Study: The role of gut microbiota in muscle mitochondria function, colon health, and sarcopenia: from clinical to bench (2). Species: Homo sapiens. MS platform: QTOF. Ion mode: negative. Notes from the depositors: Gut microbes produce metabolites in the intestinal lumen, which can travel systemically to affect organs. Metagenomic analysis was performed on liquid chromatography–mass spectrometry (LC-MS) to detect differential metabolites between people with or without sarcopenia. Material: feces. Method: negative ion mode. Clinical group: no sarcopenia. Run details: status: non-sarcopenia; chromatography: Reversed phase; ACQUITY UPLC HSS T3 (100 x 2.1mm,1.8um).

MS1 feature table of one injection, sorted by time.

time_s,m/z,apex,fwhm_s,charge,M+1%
465,500.335,4.5e2,3,-,-
465,137.892,2.3e2,4,-,-
465,437.340,1.3e3,4,1,37
465,430.243,8.7e2,3,-,-
465,499.330,8.0e2,3,-,-
466,293.174,3.9e2,9,-,-
467,495.303,3.1e2,3,-,-
467,493.356,1.2e3,3,-,-
467,240.924,2.5e2,6,-,-
468,494.361,6.7e2,3,-,-
468,493.307,4.4e2,4,-,-
468,169.123,3.6e2,2,-,-
468,447.310,7.0e2,6,-,-
468,770.861,3.1e2,11,-,-
469,173.013,3.6e2,19,-,-
469,209.902,3.1e2,4,-,-
470,211.946,8.9e2,27,-,-
470,497.293,6.9e2,14,-,-
470,243.790,4.9e2,75,-,-
470,474.269,4.6e2,6,-,-
470,351.212,4.2e2,4,-,-
470,634.888,3.2e2,5,-,-
471,376.233,8.0e2,4,-,-
471,296.259,3.4e2,3,-,-
471,141.017,1.2e3,37,-,-
472,172.142,3.0e2,7,-,-
472,355.284,2.6e2,2,-,-
473,199.902,5.4e2,29,-,-
473,143.868,4.7e2,34,-,-
473,270.974,4.4e2,22,-,-
473,418.279,4.1e2,4,-,-
473,189.861,3.3e2,16,-,-
474,415.306,6.1e2,4,-,-
474,417.264,4.7e2,3,-,-
474,171.104,3.3e2,10,-,-
475,241.793,8.2e2,23,-,-
475,178.834,3.4e2,23,-,-
476,351.229,1.2e3,3,-,-
476,378.249,1.0e3,3,-,-
476,392.290,5.5e2,6,-,-
476,191.857,3.3e2,7,-,-
477,218.876,8.1e2,93,-,-
477,474.269,6.7e2,3,-,-
477,471.295,5.4e2,6,-,-
477,447.250,4.2e2,6,-,-
477,160.935,4.1e2,7,-,-
478,473.217,5.6e2,2,-,-
478,227.165,1.3e3,44,-,-
478,183.175,5.1e2,48,-,-
478,211.000,4.4e2,43,-,-
478,255.196,2.9e2,5,-,-
480,241.216,1.2e3,6,-,-
480,523.238,1.1e3,7,-,-
480,877.528,7.2e2,5,1,47
480,496.220,4.3e2,5,-,-
480,536.229,4.0e2,5,-,-
480,78.959,3.7e2,13,-,-
480,495.328,3.4e2,6,-,-
481,451.305,6.9e2,5,-,-
481,450.261,6.1e2,4,-,-
481,391.286,5.9e2,5,-,-
481,465.303,3.1e2,10,-,-
482,650.865,3.7e2,40,-,-
482,222.829,3.0e2,10,-,-
482,159.939,3.0e2,5,-,-
483,539.191,4.1e2,5,-,-
483,520.263,3.5e2,5,-,-
484,98.956,3.3e2,7,-,-
484,60.988,3.2e2,3,-,-
484,277.770,3.0e2,5,-,-
484,481.352,6.8e2,3,-,-
485,983.990,4.4e2,306,-,-
485,255.197,3.5e2,4,-,-
485,119.947,3.2e2,5,-,-
485,281.154,9.7e2,3,-,-
486,201.905,3.4e2,5,-,-
486,634.888,3.4e2,23,-,-
487,407.326,7.8e2,4,-,-
487,160.935,4.2e2,14,-,-
487,473.217,3.2e2,2,-,-
487,495.367,4.2e2,2,-,-
488,413.290,1.1e3,5,-,-
488,499.915,3.2e2,2,-,-
488,537.322,2.7e2,4,-,-
488,416.264,1.2e3,5,-,-
488,284.930,2.9e2,3,-,-
489,476.277,6.1e2,3,-,-
489,499.308,5.1e2,11,-,-
489,397.256,4.2e2,3,-,-
489,400.231,5.0e2,5,-,-
489,899.512,3.9e2,2,-,-
489,429.247,3.6e2,2,-,-
490,257.176,5.6e2,3,-,-
490,373.211,3.9e2,5,-,-
490,405.240,3.7e2,2,-,-
490,429.284,3.3e2,2,-,-
490,222.829,2.8e2,5,-,-
490,496.219,4.9e2,4,-,-
491,194.927,3.4e2,5,-,-
491,319.227,6.7e2,3,-,-
